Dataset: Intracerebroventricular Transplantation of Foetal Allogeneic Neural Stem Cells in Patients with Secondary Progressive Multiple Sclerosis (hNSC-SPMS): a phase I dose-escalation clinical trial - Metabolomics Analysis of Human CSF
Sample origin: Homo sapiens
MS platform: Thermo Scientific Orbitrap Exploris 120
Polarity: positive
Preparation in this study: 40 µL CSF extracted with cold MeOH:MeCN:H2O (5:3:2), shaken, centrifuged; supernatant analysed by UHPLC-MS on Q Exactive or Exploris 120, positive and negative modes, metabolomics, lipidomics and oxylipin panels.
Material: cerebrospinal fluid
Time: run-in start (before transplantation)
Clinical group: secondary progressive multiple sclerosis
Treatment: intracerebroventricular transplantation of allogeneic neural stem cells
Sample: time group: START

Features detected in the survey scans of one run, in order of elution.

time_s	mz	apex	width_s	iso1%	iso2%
21	88.0758	4.7e4	31	-	-
23	112.5196	6.2e4	4	-	-
27	101.0117	6.9e4	2	-	-
27	159.9619	7.2e4	24	-	-
28	149.9559	1.9e5	24	-	-
28	101.0117	7.3e4	3	-	-
29	112.5198	6.6e4	8	-	-
29	217.0032	4.6e4	24	-	-
30	236.9386	5.8e4	21	-	-
31	292.3757	1.1e5	23	-	-
31	159.9647	1.0e5	25	-	-
31	128.9509	8.8e4	23	-	-
31	187.9596	4.6e4	14	-	-
31	186.9926	6.2e4	23	-	-
32	177.9671	4.6e4	19	-	-
32	101.0118	7.2e4	4	-	-
32	87.0918	4.8e4	29	-	-
32	110.5218	1.3e5	2	-	-
33	110.5218	1.3e5	2	-	-
34	204.9668	9.6e4	24	-	-
35	102.0340	6.8e5	1	-	-
35	82.0395	3.0e5	3	-	-
36	103.0532	4.4e5	1	-	-
36	75.0323	3.5e5	2	-	-
36	233.6179	2.8e5	2	-	-
36	98.0346	2.7e5	2	-	-
36	281.0616	1.7e5	2	-	-
36	125.0397	1.6e5	2	-	-
36	99.0337	1.6e5	2	-	-
36	93.0337	1.2e5	1	-	-
36	299.9639	1.1e5	2	-	-
36	95.5426	8.4e4	2	-	-
36	122.5371	8.3e4	2	-	-
36	70.5137	7.9e4	2	-	-
36	127.0029	7.2e4	2	-	-
36	206.0441	6.8e4	2	-	-
36	167.0128	8.5e5	2	-	-
36	239.9666	7.9e5	2	10	-
36	143.9969	6.7e5	2	-	-
36	255.9390	5.8e5	2	14	-
36	97.5517	5.2e5	2	-	-
36	91.0277	4.8e5	2	-	-
36	124.0412	4.8e5	1	-	-
36	257.9772	4.8e5	2	-	-
36	88.0233	4.7e5	1	-	-
36	280.0631	3.9e5	2	-	-
36	110.5417	3.8e5	2	-	-
36	97.0536	3.8e5	2	-	-
36	104.5417	3.7e5	2	-	-
36	95.5457	3.5e5	2	-	-
36	103.5482	3.3e5	2	-	-
36	103.5426	3.2e5	2	-	-
36	243.0536	2.6e5	2	50	-
36	273.9494	2.3e5	2	-	-
36	82.0224	2.3e5	2	-	-
36	92.5405	2.2e5	2	-	-
36	216.9506	2.0e5	1	-	-
36	103.5608	1.7e5	2	-	-
36	128.5197	1.7e5	2	-	-
36	92.5226	1.6e5	2	-	-
36	220.9812	1.5e5	2	-	-
36	78.0369	1.5e5	2	-	-
36	80.0343	1.4e5	3	-	-
36	90.0283	1.3e5	2	-	-
36	87.5343	1.3e5	2	-	-
36	288.9561	1.2e5	2	-	-
36	113.0399	1.1e5	2	-	-
36	262.0062	1.1e5	2	-	-
36	425.9525	1.0e5	2	-	-
36	206.6490	1.0e5	2	-	-
36	221.6181	9.9e4	1	-	-
36	97.5339	9.9e4	1	-	-
36	280.9932	9.7e4	2	-	-
36	188.1281	9.5e4	2	-	-
36	354.0816	9.2e4	2	-	-
36	234.9612	9.2e4	2	-	-
36	112.0558	9.1e4	2	-	-
36	471.2078	9.1e4	2	-	-
36	113.5318	7.1e4	1	-	-
36	177.0510	6.4e4	2	-	-
36	103.5517	7.8e5	2	-	-
36	103.0533	6.0e5	3	-	-
36	99.5313	5.6e5	2	-	-
36	218.9836	5.2e5	2	-	-
36	103.0546	4.3e5	2	-	-
36	71.5306	4.1e5	2	-	-
36	97.0531	3.0e5	2	-	-
36	156.0505	2.8e5	2	-	-
36	156.0142	2.7e5	2	-	-
36	119.0141	2.6e5	2	-	-
36	84.0115	2.4e5	2	-	-
36	423.9550	2.4e5	2	-	-
36	84.9599	2.3e5	1	-	-
36	93.0390	2.1e5	2	-	-
36	142.0349	1.9e5	2	-	-
36	284.0801	1.9e5	2	35	-
36	130.5220	1.8e5	2	-	-
36	263.0030	1.6e5	2	-	-
36	107.0398	1.6e5	2	-	-
36	80.5320	1.6e5	2	-	-
36	270.0310	1.6e5	2	-	-
36	140.5261	1.6e5	2	-	-
36	103.0505	1.5e5	2	-	-
36	400.9389	1.5e5	2	-	-
36	182.9626	1.3e5	2	-	-
36	424.9562	1.2e5	2	-	-
36	337.9695	1.2e5	2	-	-
36	79.5155	1.0e5	2	-	-
36	174.0247	1.0e5	2	-	-
36	340.9166	9.8e4	2	-	-
36	201.9737	9.4e4	2	-	-
36	73.0277	9.2e4	2	-	-
36	268.9479	8.7e4	2	-	-
36	246.9447	8.3e4	4	-	-
36	158.0811	7.7e4	1	-	-
36	97.9915	7.2e4	2	-	-
36	86.0437	6.7e4	2	-	-
36	234.6166	6.5e4	2	-	-
36	170.0410	7.6e5	2	19	18
36	272.9417	5.4e5	2	-	-
36	124.0414	5.4e5	2	-	-
36	139.5273	5.0e5	2	-	-
36	284.0215	4.6e5	2	25	27
36	147.0251	3.2e5	2	-	-
36	317.0724	2.4e5	2	-	-
36	309.9745	2.1e5	2	-	-
36	282.0310	2.0e5	2	-	-
36	317.5726	2.0e5	2	58	-
36	134.0450	2.0e5	2	-	-
36	164.0668	1.9e5	2	-	-
36	144.0655	1.9e5	1	-	-
36	245.9948	1.9e5	2	-	-
36	165.0509	1.9e5	2	-	-
36	109.5607	1.7e5	2	-	-
36	250.9605	1.6e5	2	-	-
36	239.2370	1.5e5	2	-	-
36	90.0455	1.5e5	2	-	-
36	239.0164	1.4e5	2	-	-
36	140.0277	1.4e5	2	-	-
36	296.9656	1.3e5	2	-	-
36	184.9605	1.1e5	2	-	-
36	193.0458	1.1e5	2	-	-
36	260.0103	1.0e5	2	-	-
36	114.5585	9.8e4	2	-	-
36	310.9755	9.6e4	2	-	-
36	90.0467	8.5e4	2	-	-
36	142.0461	8.4e4	2	-	-
36	234.1194	7.8e4	2	-	-
36	304.9692	7.8e4	2	-	-
36	73.0272	7.8e4	2	-	-
36	192.0617	7.7e4	1	-	-
36	311.9715	7.7e4	2	-	-
36	216.0004	7.6e4	2	-	-
36	382.9283	7.6e4	1	-	-
36	202.9708	7.4e4	2	-	-
36	99.0443	7.3e4	2	-	-
36	385.8755	7.3e4	2	-	-
36	284.0280	6.0e4	2	-	-
36	177.0244	4.9e4	2	-	-
37	168.0506	6.2e5	2	-	-
37	118.0864	6.1e5	2	-	-
37	261.0055	4.2e5	2	-	-
37	218.1570	3.8e5	2	21	-
37	242.6232	3.4e5	2	-	-
37	118.0351	2.6e5	2	-	-
37	286.0259	2.2e5	2	-	-
37	114.9716	1.7e5	2	-	-
37	195.0616	1.6e5	2	-	-
37	232.1727	1.3e5	2	-	-
37	161.0295	1.3e5	1	-	-
37	144.9569	1.2e5	2	-	-
37	72.5295	1.1e5	2	-	-
37	108.0734	1.1e5	1	-	-
37	231.0350	9.5e4	2	-	-
37	219.1556	9.0e4	2	-	-
37	99.0425	8.6e4	2	-	-
37	401.9399	8.5e4	2	-	-
37	90.0551	7.0e4	1	-	-
37	244.9468	4.8e5	2	13	-
37	286.9585	2.3e5	2	-	-
37	101.0963	1.9e5	2	-	-
37	325.0888	1.5e5	1	-	-
37	227.9445	1.5e5	2	-	-
37	280.5630	1.4e5	2	-	-
37	219.9845	1.3e5	2	-	-
37	402.9362	9.5e4	2	-	-
37	116.0707	9.0e4	2	-	-
37	74.0964	7.6e5	4	-	-
37	130.0864	2.6e5	3	-	-
37	133.0972	1.9e5	1	-	-
37	76.0394	1.3e5	2	-	-
37	287.9594	1.0e5	2	-	-
37	355.9799	8.6e4	2	-	-
37	160.1808	7.8e4	2	-	-
37	140.0683	6.3e5	2	-	-
37	156.0768	5.1e5	3	-	-
37	203.2230	7.4e4	3	-	-
38	268.9605	8.8e5	2	24	23
38	291.9765	4.2e5	1	-	-
38	404.9227	3.7e5	1	-	-
38	250.9499	3.4e5	1	-	-
38	472.9104	2.9e5	1	-	-
38	177.9961	2.6e5	2	-	-
38	540.8979	2.5e5	1	-	-
38	426.9173	2.0e5	1	-	-
38	608.8862	1.9e5	1	-	-
38	358.9299	1.5e5	1	-	-
38	293.9740	1.4e5	1	-	-
38	406.9199	1.3e5	1	-	-
38	266.9275	1.0e5	1	-	-
38	738.8605	8.9e4	1	-	-
38	522.8998	7.8e5	2	32	31
38	590.8874	6.2e5	2	34	27
38	205.9577	4.2e5	2	-	-
38	660.8722	1.8e5	1	-	-
38	795.8513	1.7e5	2	-	-
38	298.1874	1.7e5	2	-	-
38	470.8900	1.6e5	2	-	-
38	646.8758	1.5e5	2	-	-
38	796.8483	1.5e5	1	-	-
38	863.8387	1.4e5	2	-	-
38	538.8776	1.4e5	1	-	-
38	304.8946	1.4e5	2	-	-
38	562.8927	1.0e5	1	-	-
38	782.8505	5.0e5	2	43	-
38	714.8630	4.7e5	2	45	-
38	918.8255	3.1e5	1	63	-
38	817.3451	2.2e5	2	-	-
38	885.3321	2.1e5	1	-	-
38	681.3699	2.0e5	1	-	-
38	402.9024	1.7e5	2	-	-
38	926.8133	1.6e5	1	-	-
38	722.8512	1.5e5	1	-	-
38	334.9151	1.5e5	2	-	-
38	806.3486	1.4e5	2	-	-
38	440.8696	1.3e5	1	-	-
38	874.3358	1.2e5	2	61	-
38	674.8520	1.2e5	2	-	-
38	858.8262	1.1e5	1	-	-
38	892.8201	1.1e5	1	-	-
39	220.9345	8.4e5	2	-	-
39	952.8194	8.0e5	2	30	17
39	560.8716	4.1e5	2	-	-
39	850.8380	4.1e5	1	51	-
39	749.3577	3.0e5	1	-	-
39	589.8853	2.7e5	2	-	-
39	783.3518	2.2e5	1	98	-
39	146.1652	2.1e5	3	-	-
39	824.8319	2.0e5	1	-	-
39	152.9472	1.9e5	2	-	-
39	953.3199	1.8e5	1	131	-
39	259.0641	1.6e5	1	-	-
39	606.8648	1.6e5	1	-	-
39	919.3268	1.5e5	1	128	-
39	742.8395	1.2e5	1	-	-
39	810.8254	1.2e5	1	-	-
39	644.8325	1.0e5	1	-	-
39	174.0292	8.0e4	2	-	-
39	623.8791	8.1e5	1	48	-
39	760.3552	8.0e5	1	58	-
39	941.3220	7.3e5	1	-	-
39	642.8634	7.1e5	1	-	-
39	726.3618	6.9e5	2	110	-
39	963.8166	6.9e5	1	31	-
39	794.3491	6.6e5	1	113	-
39	191.0767	6.4e5	2	-	-
39	424.8971	5.9e5	2	-	-
39	846.8254	5.9e5	1	41	-
39	699.8546	5.7e5	1	-	-
39	692.3677	5.7e5	1	91	-
39	828.3430	5.5e5	1	70	-
39	601.3843	5.4e5	1	49	-
39	801.8354	5.4e5	1	29	-
39	665.8613	5.3e5	1	-	-
39	767.8418	5.2e5	1	49	-
39	356.9098	5.2e5	2	-	-
39	862.3363	5.1e5	1	112	-
39	492.8843	4.9e5	2	-	-
39	161.1284	4.8e5	4	-	-
39	835.8295	4.6e5	1	-	-
39	293.2087	4.6e5	4	-	-
39	658.3743	4.3e5	2	-	-
39	869.8229	4.2e5	1	-	-
39	930.3238	4.2e5	1	106	-
39	631.8675	4.0e5	1	-	-
39	696.8462	3.9e5	2	-	-
39	937.8099	3.7e5	1	-	-
39	185.0420	3.4e5	4	-	-
39	832.8206	3.2e5	1	-	-
39	411.0937	3.2e5	4	-	-
39	903.8164	3.1e5	1	-	-
39	321.2401	2.6e5	4	-	-
39	900.8084	2.5e5	1	-	-
39	707.1694	2.5e5	4	66	61
39	790.8384	2.1e5	1	-	-
39	474.9402	1.6e5	1	-	-
39	575.1058	1.5e5	3	-	-
39	734.3495	1.5e5	1	-	-
39	599.0018	1.5e5	1	-	-
39	337.0750	1.4e5	4	-	-
39	493.2021	1.3e5	2	-	-
39	567.3907	1.2e5	1	-	-
39	666.3626	1.2e5	1	-	-
39	277.2139	1.2e5	2	-	-
39	195.0992	7.5e4	1	-	-
39	582.8630	8.7e5	1	-	-
39	907.3278	8.5e5	1	112	-
39	733.8483	8.1e5	1	-	-
39	880.8194	6.6e5	1	-	-
39	310.9128	6.5e5	1	-	-
39	270.9777	6.2e5	2	-	-
39	786.8253	5.7e5	1	-	-
39	914.8129	5.3e5	1	-	-
39	174.9380	5.0e5	1	-	-
39	628.8592	4.9e5	1	-	-
39	854.8128	4.5e5	1	-	-
39	381.2976	4.1e5	3	-	-
39	327.0517	3.9e5	2	-	-
39	365.1935	3.7e5	4	-	-
39	608.8692	3.5e5	1	-	-
39	764.8333	3.4e5	2	-	-
39	244.9237	2.9e5	1	-	-
39	779.3397	2.9e5	1	74	-
39	948.8071	2.9e5	1	-	-
39	711.3526	2.8e5	1	83	-
39	106.9508	2.6e5	2	-	-
39	922.8004	2.5e5	1	-	-
39	847.3275	2.4e5	1	98	-
39	745.3459	2.4e5	1	93	-
39	406.9527	2.1e5	1	-	-
39	395.0391	1.7e5	1	-	-
39	775.8285	1.7e5	1	-	-
39	881.3202	1.5e5	1	-	-
39	166.0475	1.5e5	3	-	-
39	636.1482	1.2e5	3	-	-
39	169.0947	3.1e5	3	-	-
39	200.0406	2.3e5	3	-	-
39	319.2244	1.5e5	4	-	-
39	325.2350	9.0e4	4	-	-
40	287.0703	3.7e5	1	-	-
40	179.0903	3.4e5	1	-	-
40	178.0587	2.9e5	3	-	-
40	183.1104	2.8e5	2	-	-
40	355.0577	2.3e5	2	-	-
40	541.1208	1.2e5	3	-	-
40	234.8938	8.3e5	1	-	-
40	633.1506	7.9e5	4	-	-
40	441.1887	3.0e5	4	-	-
40	235.0568	2.6e5	1	-	-
40	279.1292	2.0e5	2	-	-
40	467.1023	1.4e5	3	-	-
40	224.8649	7.1e5	1	-	-
40	150.9323	4.4e5	1	-	-
40	398.7408	7.8e5	1	-	-
40	340.7822	7.1e5	1	-	-
40	456.6996	7.0e5	1	-	-
40	98.9190	6.2e5	2	-	-
40	328.8023	5.5e5	1	-	-
40	338.7851	5.3e5	1	-	-
40	259.0277	2.5e5	1	-	-
40	374.9449	1.9e5	1	-	-
41	482.8305	8.6e5	1	-	-
41	448.6677	8.3e5	1	-	-
41	424.8718	8.2e5	1	-	-
41	610.5639	8.1e5	1	-	-
41	666.5257	8.1e5	1	-	-
41	390.7091	7.9e5	1	-	-
41	436.6877	7.8e5	1	-	-
41	270.7976	7.6e5	1	-	-
41	446.6707	7.6e5	1	-	-
41	494.6466	7.5e5	1	-	-
41	422.8748	7.5e5	1	-	-
41	664.5286	7.5e5	1	-	-
41	552.6053	7.2e5	1	-	-
41	786.4368	7.0e5	1	-	-
41	330.7533	6.7e5	1	-	-
41	544.6170	6.5e5	1	-	-
41	378.7291	5.8e5	1	-	-
41	506.6264	5.7e5	1	-	-
41	504.6295	5.7e5	1	-	-
41	484.8277	5.7e5	1	-	-
41	250.9959	5.4e5	2	-	-
41	316.9863	5.4e5	1	-	-
41	598.7479	5.4e5	1	-	-
41	722.4874	5.2e5	1	-	-
41	634.1509	5.0e5	4	50	-
41	504.8718	4.7e5	1	-	-
41	332.7504	4.6e5	1	-	-
41	724.4844	4.6e5	1	-	-
41	450.6649	4.6e5	1	-	-
41	328.7563	4.5e5	1	-	-
41	502.8745	4.5e5	1	-	-
41	142.9005	4.5e5	1	-	-
41	386.7148	4.5e5	1	-	-
41	600.7459	4.5e5	2	-	-
41	508.6235	4.3e5	2	-	-
41	426.8687	4.1e5	1	-	-
41	444.6736	4.1e5	1	-	-
41	662.5317	3.8e5	1	-	-
41	214.8360	3.7e5	1	-	-
